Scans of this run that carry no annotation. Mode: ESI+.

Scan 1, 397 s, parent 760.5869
109.0755(28); 184.0536(999); 185.0563(45); 263.2228(51); 337.2588(29); 575.5027(121); 576.5084(61); 577.5136(34); 599.5022(282); 600.5052(146); 601.5096(58); 603.5279(21); 757.5767(25); 758.5780(36); 760.5863(35)

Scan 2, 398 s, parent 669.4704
301.1986(60); 307.1415(74); 311.2856(63); 319.2151(311); 320.2263(80); 321.2289(106); 329.2320(82); 341.1982(999); 342.2038(314); 343.2082(121); 349.1890(806); 350.1978(103); 351.2423(108); 373.2264(674); 374.2228(94); 391.2386(56); 575.5054(161); 576.5010(76); 666.5020(69); 667.3662(60); 667.4399(106); 669.4666(148)

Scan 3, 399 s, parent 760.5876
81.0394(33); 123.0906(25); 124.9749(28); 154.9874(22); 184.0539(999); 185.0563(60); 245.2119(28); 263.2208(53); 264.2255(24); 337.2650(42); 575.5007(205); 576.5043(82); 577.5175(38); 599.5014(420); 600.5062(242); 601.5205(58); 602.5167(22); 603.5306(23); 757.5933(21); 758.5490(33); 760.5875(55)

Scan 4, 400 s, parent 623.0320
287.9344(45); 289.9311(38); 290.9169(36); 291.9247(65); 331.9421(49); 351.9501(103); 353.9481(35); 393.9652(146); 395.9614(36); 413.9706(141); 415.9656(90); 455.9845(121); 475.9900(167); 477.9853(321); 540.0035(771); 541.0073(116); 558.0126(266); 620.4098(190); 620.9139(121); 621.4189(82); 623.0326(999)

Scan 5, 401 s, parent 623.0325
331.9428(122); 351.9501(76); 353.9445(64); 393.9621(154); 413.9714(98); 415.9655(91); 455.9834(168); 475.9878(213); 477.9838(291); 540.0057(840); 541.0068(112); 558.0110(263); 620.4091(256); 620.9133(244); 621.4163(153); 623.0317(999)

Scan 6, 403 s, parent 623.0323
289.9310(80); 331.9428(104); 393.9622(153); 413.9723(110); 415.9663(134); 455.9807(126); 475.9895(185); 477.9847(325); 478.9897(61); 540.0035(962); 541.0088(75); 558.0162(316); 623.0307(999)

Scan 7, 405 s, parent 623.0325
289.9331(48); 290.9163(52); 331.9451(84); 351.9504(84); 393.9645(158); 395.9620(42); 413.9702(107); 415.9641(85); 455.9828(149); 475.9870(134); 477.9854(282); 540.0027(899); 541.0018(74); 558.0137(267); 623.0327(999)

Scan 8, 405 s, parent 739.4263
120.9408(105); 124.9136(120); 142.9229(144); 163.9858(322); 306.2686(137); 321.2326(154); 349.2249(225); 350.2238(138); 413.2573(261); 437.1936(208); 461.1987(999); 462.2009(487); 575.4970(175); 577.5170(155); 597.4824(176); 599.5002(509); 600.5079(252); 603.5370(255); 695.4791(177); 736.5273(130); 737.4948(145); 739.4267(674)

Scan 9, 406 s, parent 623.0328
331.9439(77); 351.9505(62); 393.9628(189); 413.9696(118); 415.9642(85); 455.9816(133); 457.9714(36); 475.9878(158); 477.9834(279); 540.0048(804); 541.0054(99); 558.0183(261); 559.0161(57); 623.0306(999)

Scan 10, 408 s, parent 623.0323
289.9298(78); 329.9485(60); 331.9431(63); 351.9521(85); 393.9618(117); 395.9626(46); 413.9679(102); 415.9706(107); 455.9825(129); 457.9774(47); 475.9912(153); 477.9871(347); 478.9799(46); 540.0049(789); 541.0089(93); 558.0161(263); 623.0323(999)

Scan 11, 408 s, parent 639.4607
137.1085(27); 179.1223(35); 211.0757(28); 265.1614(39); 301.2055(148); 302.2069(37); 319.2138(999); 320.2193(130); 321.2302(486); 322.2314(104); 339.1721(29); 343.2141(634); 344.2180(236); 353.1141(31); 357.1841(32); 360.3099(39); 365.0974(35); 437.1893(49); 438.1924(31); 637.3177(32); 637.4194(39); 639.4533(48)

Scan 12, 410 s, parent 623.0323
331.9412(81); 333.9397(55); 351.9529(59); 393.9640(168); 413.9677(98); 415.9667(125); 455.9807(132); 457.9803(41); 475.9880(177); 477.9857(275); 540.0040(777); 541.0107(97); 558.0173(241); 623.0320(999)

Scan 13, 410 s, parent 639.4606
179.1229(24); 265.1656(24); 301.2003(140); 302.2040(33); 319.2128(999); 320.2164(200); 321.2318(321); 322.2354(81); 343.2149(550); 344.2180(133); 437.1852(23); 639.4552(33)

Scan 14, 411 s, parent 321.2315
81.0390(27); 93.0405(23); 95.0572(51); 109.0381(105); 121.0758(33); 123.0548(470); 124.0588(23); 135.0554(74); 137.0708(36); 145.0782(24); 149.0731(26); 165.1063(20); 179.1226(999); 180.1261(122); 193.1396(31); 205.1406(39); 265.1651(352); 266.1665(28); 303.2186(36); 321.2315(333)

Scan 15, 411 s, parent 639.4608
301.2010(152); 302.2073(27); 319.2136(999); 320.2175(234); 321.2314(145); 322.2331(42); 343.2141(365); 344.2160(68)

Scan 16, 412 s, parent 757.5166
95.0558(35); 121.0761(27); 123.0909(34); 124.9732(20); 154.9893(48); 184.0536(999); 185.0572(68); 263.2229(87); 321.2342(37); 337.2627(59); 575.5033(110); 576.5024(78); 577.5110(29); 597.4835(29); 599.5024(492); 600.5044(204); 601.5126(91); 602.5234(22)

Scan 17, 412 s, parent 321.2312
95.0567(51); 109.0370(160); 119.0598(41); 121.0763(36); 123.0546(598); 123.0913(32); 124.0598(38); 135.0562(117); 136.0622(26); 137.0721(91); 147.0938(30); 149.0725(45); 179.1232(999); 180.1259(108); 187.1319(26); 193.1381(32); 205.1417(30); 247.1575(27); 265.1654(466); 266.1683(63); 303.2183(67); 321.2318(337)

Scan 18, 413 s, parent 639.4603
265.1660(21); 301.2020(149); 302.2042(46); 319.2137(999); 320.2175(198); 321.2314(271); 322.2364(95); 343.2152(403); 344.2185(94); 345.2213(21); 437.1858(23)

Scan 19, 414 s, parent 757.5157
81.0400(23); 95.0565(31); 109.0728(35); 123.0169(24); 123.0908(26); 124.9756(30); 161.1107(26); 184.0538(999); 185.0576(41); 245.2111(20); 263.2249(64); 337.2638(54); 575.5001(153); 576.5117(22); 577.5135(28); 599.5020(397); 600.5083(142); 601.5108(76); 757.5111(90)

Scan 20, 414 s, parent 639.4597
137.0336(68); 137.0688(34); 175.0115(35); 179.1201(42); 227.1051(43); 301.1995(118); 302.2059(58); 311.2759(33); 317.1968(40); 319.1744(41); 319.2148(999); 320.2157(269); 321.1588(45); 321.2292(577); 322.2343(160); 335.2087(33); 343.2156(460); 344.2203(94); 437.1855(121); 495.4907(32); 637.2832(32); 637.3687(32)

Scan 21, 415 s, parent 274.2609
70.0347(59); 88.0475(113); 102.0619(65); 106.0587(129); 191.0758(56); 230.1244(84); 230.2334(50); 254.2306(94); 256.2509(166); 257.2520(94); 274.2600(999)

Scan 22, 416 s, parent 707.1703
195.0816(8); 225.0280(9); 226.0238(8); 259.1896(13); 286.9949(13); 299.0508(12); 301.0475(19); 321.2328(23); 355.0644(16); 356.0609(19); 357.0601(22); 358.0607(12); 360.0228(12); 361.0251(12); 371.0958(8); 373.0869(13); 611.4637(11); 613.4744(16); 622.0247(11); 704.5551(8); 705.5344(16); 707.1707(999)

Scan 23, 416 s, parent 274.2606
88.0472(91); 106.0581(123); 148.0652(37); 191.0617(36); 204.0739(37); 218.0937(47); 256.2468(137); 257.2515(43); 274.2602(999)

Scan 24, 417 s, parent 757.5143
124.9753(28); 154.9873(40); 184.0535(999); 185.0567(47); 245.2100(25); 263.2214(49); 337.2649(32); 575.5002(122); 576.5063(40); 597.4936(24); 598.4852(23); 599.5027(376); 600.5065(173); 601.5173(65); 602.5157(23)

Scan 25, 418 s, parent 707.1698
165.0684(41); 184.0516(46); 277.2014(53); 293.1985(49); 321.2295(80); 322.2326(44); 356.0543(39); 357.0601(42); 365.0988(43); 399.2094(39); 609.4750(40); 613.4837(73); 622.0303(100); 644.0048(48); 703.5357(49); 704.4487(67); 704.5687(53); 704.6113(44); 705.4090(38); 705.5194(87); 705.5643(93); 707.1712(999)

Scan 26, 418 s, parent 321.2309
95.0557(51); 107.0576(26); 109.0375(125); 109.0745(45); 111.0532(55); 119.0595(39); 121.0756(61); 122.0764(25); 123.0550(298); 135.0565(72); 137.0723(35); 138.0755(24); 149.0696(26); 179.1229(999); 180.1266(69); 247.1558(30); 265.1648(256); 266.1672(37); 303.2212(59); 304.2231(24); 319.2135(68); 321.2314(269)

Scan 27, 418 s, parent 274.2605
70.0324(46); 88.0457(122); 91.0230(51); 102.0638(92); 105.0420(43); 106.0578(133); 155.0620(47); 172.0636(46); 177.0679(42); 178.0553(46); 191.0681(78); 230.1209(49); 254.2327(55); 256.2468(212); 257.2521(43); 274.2603(999)

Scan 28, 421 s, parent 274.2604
88.0438(96); 91.0256(76); 98.0320(41); 102.0634(39); 106.0590(128); 205.0881(38); 212.2185(43); 230.1236(44); 254.2344(65); 256.2509(173); 274.2606(999)

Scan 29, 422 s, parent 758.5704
184.0536(999); 185.0577(54); 263.2232(79); 337.2630(42); 575.5009(89); 576.5043(34); 599.5028(305); 600.5081(115); 601.5135(49); 758.5773(68)

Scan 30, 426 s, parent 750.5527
496.3207(7); 750.5515(999)

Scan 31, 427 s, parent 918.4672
750.5531(999); 751.5552(440); 752.5587(115); 753.5646(21)

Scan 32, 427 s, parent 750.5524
496.3202(7); 750.5525(999)

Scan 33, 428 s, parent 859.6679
184.0553(153); 247.2296(40); 259.2273(239); 260.2307(38); 264.2577(50); 272.2450(265); 276.2559(999); 277.2581(144); 294.2715(107); 310.2650(54); 350.2958(55); 368.3091(237); 369.3090(100); 518.4859(41); 530.4893(600); 531.4932(289); 532.5033(104); 548.5018(505); 549.5065(203); 710.5570(476); 711.5610(251); 750.5599(112)

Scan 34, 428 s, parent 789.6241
184.0536(999); 185.0580(117); 259.2278(176); 272.2437(140); 273.2471(55); 276.2552(617); 277.2597(175); 294.2647(56); 338.2921(52); 368.3104(107); 530.4907(312); 531.5034(105); 532.5092(86); 548.4996(223); 549.5068(123); 599.4984(50); 603.5342(49); 710.5581(150); 711.5612(107); 786.6113(112); 787.5509(55); 787.6046(62)

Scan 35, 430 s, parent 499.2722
123.0540(51); 137.0344(131); 176.0452(86); 179.0502(53); 179.0839(57); 184.8700(69); 193.0697(53); 195.0814(62); 197.0616(69); 235.0794(46); 251.1078(60); 253.1383(48); 255.1091(51); 367.1641(59); 441.2223(53); 496.2487(68); 497.2275(93); 497.2724(118); 497.3610(102); 499.2716(999)

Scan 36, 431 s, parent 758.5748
124.9740(21); 184.0535(999); 185.0573(71); 263.2223(31); 575.5034(63); 599.5021(192); 600.5075(90); 601.5209(30); 758.5715(104)

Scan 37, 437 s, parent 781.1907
86.0661(14); 146.9581(37); 184.0537(382); 185.0559(12); 207.9825(22); 223.0439(19); 225.0381(14); 237.0950(11); 286.0021(12); 301.0459(12); 355.0635(30); 356.0591(21); 357.0588(31); 359.0220(23); 371.0933(14); 373.0971(14); 431.0818(19); 597.4833(24); 598.4866(14); 599.4958(22); 721.4838(22); 781.1902(999)

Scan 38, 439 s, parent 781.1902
95.0554(29); 122.0713(32); 146.9585(106); 184.0529(999); 185.0590(43); 197.0611(32); 207.9764(66); 321.2302(24); 356.0620(31); 359.0159(23); 365.0898(23); 575.5032(101); 597.4816(107); 598.4915(35); 599.5021(37); 657.5919(27); 721.4813(69); 722.5050(24); 778.6063(25); 779.5069(31); 779.5785(46); 781.1893(697)

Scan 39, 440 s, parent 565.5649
105.0420(27); 123.0156(28); 281.2814(178); 282.2661(978); 283.2691(226); 284.2782(38); 299.2941(253); 300.2963(65); 309.3144(161); 310.2998(999); 311.3043(242); 312.3049(38); 327.3261(272); 328.3292(63); 565.5661(83)

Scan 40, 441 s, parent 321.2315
94.0462(31); 95.0561(42); 105.0420(57); 107.0578(50); 109.0366(166); 111.0541(27); 119.0571(32); 123.0545(531); 133.0769(30); 135.0564(51); 137.0737(50); 179.0870(31); 179.1226(999); 180.1252(108); 261.2107(27); 265.1670(525); 266.1700(51); 267.1703(27); 279.1826(46); 303.2179(51); 319.1440(44); 321.2291(410)

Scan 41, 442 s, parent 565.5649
123.0142(22); 281.2826(191); 282.2661(999); 283.2703(251); 284.2738(24); 299.2933(251); 300.2980(30); 309.3151(194); 310.2998(909); 311.3035(180); 312.3051(32); 327.3276(207); 328.3274(94); 563.3719(21); 565.5633(114)

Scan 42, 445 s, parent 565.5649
281.2815(173); 282.2193(22); 282.2656(999); 283.2698(225); 284.2754(27); 299.2927(208); 300.2967(78); 309.3154(158); 310.2997(976); 311.3032(211); 312.3056(20); 327.3275(235); 328.3338(47); 563.3745(23); 565.5648(93)

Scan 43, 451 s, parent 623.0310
162.0274(59); 176.0426(60); 227.1085(61); 269.9241(62); 282.2674(64); 310.3003(76); 331.9430(143); 351.9497(74); 353.9423(72); 373.9571(62); 393.9621(184); 413.9742(87); 415.9706(86); 455.9805(147); 475.9856(169); 477.9852(353); 540.0008(909); 541.0020(102); 558.0139(267); 602.0287(59); 621.4136(86); 623.0306(999)

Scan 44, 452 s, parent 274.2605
70.0339(40); 88.0456(38); 102.0625(27); 105.0430(53); 106.0585(57); 191.0632(44); 213.0844(28); 233.1167(52); 254.2369(72); 256.2493(138); 274.2596(999)

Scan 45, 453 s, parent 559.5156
88.0841(18); 101.0317(26); 167.0459(19); 176.0444(35); 180.0856(22); 181.0624(19); 195.0801(20); 197.0633(20); 237.0907(55); 253.0905(25); 283.2578(24); 321.2314(33); 322.2360(21); 339.1694(19); 355.1655(19); 365.0985(24); 499.2711(29); 556.4743(25); 557.3184(20); 557.3755(27); 557.4827(157); 559.5141(999)

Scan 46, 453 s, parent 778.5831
123.0172(7); 146.9570(10); 176.0462(6); 184.0534(66); 209.0589(11); 221.0614(6); 227.1091(6); 235.1145(6); 327.2182(9); 335.2069(6); 365.0943(6); 496.3153(12); 575.4978(7); 597.4952(6); 598.4956(7); 680.5735(6); 721.4789(10); 775.5731(5); 775.6133(6); 776.5522(5); 778.5836(999)

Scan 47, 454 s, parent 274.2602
88.0472(73); 102.0641(99); 105.0430(35); 106.0601(59); 117.0472(35); 155.0657(37); 191.0669(51); 205.0907(45); 218.0885(37); 230.1232(63); 254.2359(40); 256.2509(242); 257.2520(68); 274.2601(999)

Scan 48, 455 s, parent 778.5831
107.0606(11); 146.9581(23); 162.0265(11); 173.9937(10); 184.0538(104); 197.0603(14); 237.0946(12); 251.0736(13); 251.1114(11); 307.1457(13); 365.1007(13); 398.1786(10); 437.1971(28); 575.4958(22); 597.4915(14); 598.4954(12); 623.5162(15); 721.4668(20); 740.4269(13); 775.5280(12); 775.5939(13); 778.5842(999)

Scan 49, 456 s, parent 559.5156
105.0455(18); 111.0157(18); 125.0332(19); 167.0847(18); 175.0160(29); 176.0437(31); 193.0641(32); 209.0593(24); 227.1055(21); 237.0944(25); 271.1006(24); 279.1470(21); 293.1607(18); 499.2754(40); 501.3781(18); 557.2983(43); 557.3829(51); 557.4392(29); 557.4885(209); 559.5131(999)

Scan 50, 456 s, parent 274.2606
70.0321(24); 85.0725(25); 88.0453(57); 91.0260(35); 102.0637(31); 105.0418(51); 106.0590(82); 107.0612(26); 117.0445(26); 142.1376(25); 161.0689(24); 163.1285(24); 178.0547(35); 191.0716(34); 203.0695(29); 204.0784(31); 212.2205(42); 230.2353(37); 233.1216(30); 254.2322(28); 256.2480(147); 274.2602(999)

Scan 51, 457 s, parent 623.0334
80.9193(66); 137.0319(81); 176.0458(60); 195.0820(92); 274.9167(70); 331.9446(175); 393.9619(269); 413.9689(106); 415.9700(172); 437.1759(73); 455.9826(132); 457.9779(85); 475.9882(192); 477.9859(242); 478.9822(65); 540.0009(999); 541.0040(87); 558.0198(388); 565.5738(59); 621.3890(61); 621.4313(79); 623.0331(991)

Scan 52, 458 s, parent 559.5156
80.9173(23); 123.0745(18); 153.0296(26); 157.9989(20); 162.0317(32); 176.0430(35); 184.8670(24); 197.0681(35); 209.0593(32); 225.0945(22); 311.1357(26); 327.1606(19); 499.2657(25); 501.4697(21); 557.2762(20); 557.4088(33); 557.4883(179); 559.5150(999)

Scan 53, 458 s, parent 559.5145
105.0432(30); 123.0564(24); 176.0424(24); 183.0431(38); 184.9593(19); 223.0815(33); 240.1072(19); 251.1393(19); 255.1076(20); 268.9498(26); 329.1436(23); 417.2996(18); 499.2576(18); 501.4677(40); 557.2944(21); 557.3293(33); 557.3994(38); 557.4915(141); 559.5151(999)

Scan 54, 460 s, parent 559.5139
176.0441(15); 178.0685(17); 197.0616(30); 255.1024(17); 267.1085(23); 313.1595(16); 387.2064(16); 447.3365(16); 499.2705(18); 501.4615(77); 502.4742(16); 503.4570(16); 557.2560(21); 557.3357(20); 557.3958(26); 557.4921(135); 559.5162(999)

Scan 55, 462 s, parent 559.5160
123.0188(33); 181.0667(21); 184.9607(20); 227.1077(21); 255.1067(22); 295.1129(22); 297.0833(19); 325.1485(21); 341.1501(21); 353.1863(20); 500.2745(25); 501.4670(31); 557.2869(25); 557.4241(22); 557.4869(100); 559.5147(999)

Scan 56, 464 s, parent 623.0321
162.0269(73); 221.0972(83); 227.1078(73); 282.2637(94); 287.9398(68); 310.2986(84); 331.9460(118); 351.9481(98); 353.9443(83); 373.9511(83); 393.9671(236); 413.9682(103); 415.9635(85); 455.9761(199); 457.9702(66); 475.9897(239); 477.9776(256); 540.0020(828); 541.0040(130); 558.0129(289); 621.3825(135); 623.0323(999)

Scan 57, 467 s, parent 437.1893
179.0479(69); 179.0752(57); 181.0634(67); 184.9611(150); 191.0869(67); 193.0658(75); 193.0994(84); 207.0807(68); 209.0607(51); 235.1122(52); 240.1222(59); 251.1115(56); 293.1216(61); 305.1548(56); 377.2599(56); 435.2677(51); 435.3218(49); 437.1868(999)

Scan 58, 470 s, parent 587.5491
133.9962(11); 162.0302(13); 175.0156(17); 176.0486(29); 181.0632(22); 184.9597(17); 192.0522(11); 197.0984(15); 223.0755(22); 255.1079(15); 365.0986(33); 437.1892(16); 585.3671(20); 585.3994(20); 585.4963(14); 587.5475(999)

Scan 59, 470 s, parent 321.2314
81.0396(31); 95.0568(44); 105.0387(28); 107.0571(40); 109.0375(84); 110.0419(43); 111.0554(35); 123.0551(234); 123.0909(43); 135.0547(66); 135.0910(36); 149.0730(35); 167.9815(33); 179.1234(999); 180.1276(49); 191.1232(41); 265.0891(44); 265.1663(88); 282.3052(35); 319.1051(29); 319.2112(42); 321.2335(259)

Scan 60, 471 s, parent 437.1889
123.0173(79); 133.9944(73); 160.9977(61); 161.0726(50); 162.0297(67); 176.0442(94); 181.0657(52); 184.9570(80); 195.0864(87); 263.1108(60); 265.1642(65); 267.1086(67); 293.1247(63); 307.1478(51); 347.1782(49); 377.1884(76); 377.2259(63); 381.1794(65); 435.1682(52); 435.2264(69); 435.3012(51); 437.1906(999)

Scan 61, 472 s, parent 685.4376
123.0153(59); 127.1209(38); 133.0583(31); 162.0296(40); 176.0474(43); 177.0686(32); 184.9568(38); 195.0784(44); 209.0622(48); 233.0751(33); 252.1204(33); 255.1046(49); 295.1384(38); 339.1753(34); 446.9079(33); 575.5156(55); 622.0272(112); 627.5889(35); 683.3425(37); 683.5543(50); 683.6265(77); 685.4373(999)

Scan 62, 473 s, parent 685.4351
132.0770(46); 162.0277(47); 176.0448(76); 181.0606(40); 184.9619(54); 195.0799(52); 227.1094(33); 264.2491(43); 311.1363(37); 327.3279(34); 346.8834(38); 381.1705(32); 398.2479(32); 437.1960(60); 519.2598(35); 575.4974(54); 682.6266(44); 683.2837(34); 683.3480(46); 683.4127(60); 683.6338(132); 685.4386(999)

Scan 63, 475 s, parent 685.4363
123.0156(72); 162.0257(54); 176.0458(85); 183.0412(41); 184.9636(45); 190.0226(41); 192.9856(46); 282.2672(47); 329.1489(38); 339.1852(37); 365.1020(40); 437.1841(38); 497.2751(36); 622.0243(93); 647.3747(43); 682.4746(36); 682.6255(54); 683.3517(42); 683.5513(40); 683.6350(135); 685.4380(999)

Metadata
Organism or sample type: Cortinarius albogfragrans
MS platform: impact HD
Material: mushroom fruiting body tissue
Extract: methanol
Setting: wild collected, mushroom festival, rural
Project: Mount Pisgah Mushrooms 2019 Samples
Keywords: Mushrooms, Mount Pisgah
